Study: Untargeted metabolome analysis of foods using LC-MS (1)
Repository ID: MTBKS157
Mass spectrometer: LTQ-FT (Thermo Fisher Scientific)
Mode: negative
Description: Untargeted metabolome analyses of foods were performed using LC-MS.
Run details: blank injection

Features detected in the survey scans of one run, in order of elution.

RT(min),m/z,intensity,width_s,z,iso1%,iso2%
101.55,394.606,1.8e3,13,-,-,-
101.55,548.194,1.2e3,94,-,-,-
101.55,1144.933,1.2e3,228,-,-,-
101.55,557.334,1.1e3,29,-,-,-
101.55,734.461,1.0e3,74,-,-,-
101.55,460.361,9.2e2,19,-,-,-
101.55,314.242,8.5e2,29,-,-,-
101.55,519.241,8.0e2,24,-,-,-
101.55,519.965,7.7e2,16,-,-,-
101.59,426.243,1.2e3,32,-,-,-
101.59,450.790,1.1e3,121,-,-,-
101.59,341.252,9.7e2,35,-,-,-
101.59,399.216,8.7e2,37,-,-,-
101.64,737.489,2.0e3,29,-,-,-
101.64,765.539,1.5e3,99,-,-,-
101.64,719.533,1.1e3,19,-,-,-
101.64,373.242,1.0e3,66,-,-,-
101.64,843.535,8.6e2,24,-,-,-
101.64,379.216,8.0e2,19,-,-,-
101.68,989.827,1.5e3,24,-,-,-
101.68,1109.874,1.5e3,59,-,-,-
101.68,755.500,1.5e3,65,-,-,-
101.68,751.561,1.4e3,110,-,-,-
101.68,651.301,1.1e3,24,-,-,-
101.68,576.324,1.0e3,129,-,-,-
101.68,963.543,1.0e3,81,-,-,-
101.68,435.261,8.8e2,37,-,-,-
101.68,826.451,8.5e2,38,-,-,-
101.68,789.443,7.6e2,29,-,-,-
101.73,679.502,1.8e3,62,-,-,-
101.73,720.446,1.4e3,121,-,-,-
101.73,670.713,1.4e3,56,-,-,-
101.73,797.547,1.3e3,67,-,-,-
101.73,811.525,1.3e3,118,-,-,-
101.73,419.266,1.2e3,35,-,-,-
101.73,719.460,1.2e3,51,-,-,-
101.73,957.132,1.1e3,108,-,-,-
101.73,455.278,1.0e3,80,-,-,-
101.73,669.534,8.6e2,16,-,-,-
101.73,315.259,8.1e2,21,-,-,-
101.73,281.070,7.6e2,35,-,-,-
101.77,615.521,1.4e3,27,-,-,-
101.77,424.948,1.4e3,27,-,-,-
101.77,687.488,1.2e3,35,-,-,-
101.77,586.369,1.1e3,13,-,-,-
101.77,520.970,1.0e3,220,-,-,-
101.77,715.466,9.5e2,37,-,-,-
101.77,435.224,8.8e2,125,-,-,-
101.77,450.226,8.7e2,94,-,-,-
101.77,225.062,7.4e2,24,-,-,-
101.82,1354.020,2.0e3,24,-,-,-
101.82,1348.939,2.0e3,40,-,-,-
101.82,653.498,2.0e3,24,-,-,-
101.82,637.503,1.5e3,37,-,-,-
101.82,467.375,1.4e3,94,-,-,-
101.82,520.091,1.3e3,102,-,-,-
101.82,660.533,1.2e3,99,-,-,-
101.82,721.548,1.2e3,48,-,-,-
101.82,422.267,9.6e2,40,-,-,-
101.86,1104.799,1.9e3,16,-,-,-
101.86,502.193,1.9e3,43,-,-,-
101.86,479.324,1.2e3,173,-,-,-
101.86,468.234,1.2e3,42,-,-,-
101.86,565.613,9.1e2,37,-,-,-
101.86,475.329,8.9e2,19,-,-,-
101.86,669.462,8.1e2,16,-,-,-
101.86,481.458,7.1e2,37,-,-,-
101.86,359.208,6.9e2,19,-,-,-
101.90,783.495,1.6e3,48,1,57,-
101.90,481.303,1.1e3,207,-,-,-
101.90,497.386,5.8e2,21,-,-,-
101.95,460.333,2.0e3,21,-,-,-
101.95,443.302,1.9e3,56,-,-,-
101.95,593.356,8.7e2,62,-,-,-
101.95,501.016,7.8e2,16,-,-,-
101.99,467.251,1.7e3,121,-,-,-
101.99,449.313,1.3e3,69,-,-,-
101.99,344.271,1.3e3,115,-,-,-
102.04,389.273,1.9e3,56,-,-,-
102.04,734.552,1.6e3,69,-,-,-
102.04,448.541,8.6e2,16,-,-,-
102.04,522.230,7.7e2,16,-,-,-
102.04,552.189,7.6e2,40,-,-,-
102.08,854.492,1.2e3,24,-,-,-
102.08,514.243,1.0e3,27,-,-,-
102.08,385.205,8.5e2,24,-,-,-
102.13,715.501,1.2e3,40,-,-,-
102.13,273.207,9.2e2,22,-,-,-
102.13,453.359,7.3e2,13,-,-,-
102.17,1104.847,1.8e3,37,-,-,-
102.17,747.511,1.4e3,183,-,-,-
102.17,329.234,1.3e3,64,-,-,-
102.17,527.291,1.1e3,126,-,-,-
102.17,471.333,1.0e3,24,-,-,-
102.17,687.434,9.3e2,48,-,-,-
102.17,701.449,9.1e2,35,-,-,-
102.17,695.460,8.8e2,27,-,-,-
102.17,429.287,6.6e2,21,-,-,-
102.21,643.535,2.1e3,32,-,-,-
102.21,1109.881,1.7e3,51,-,-,-
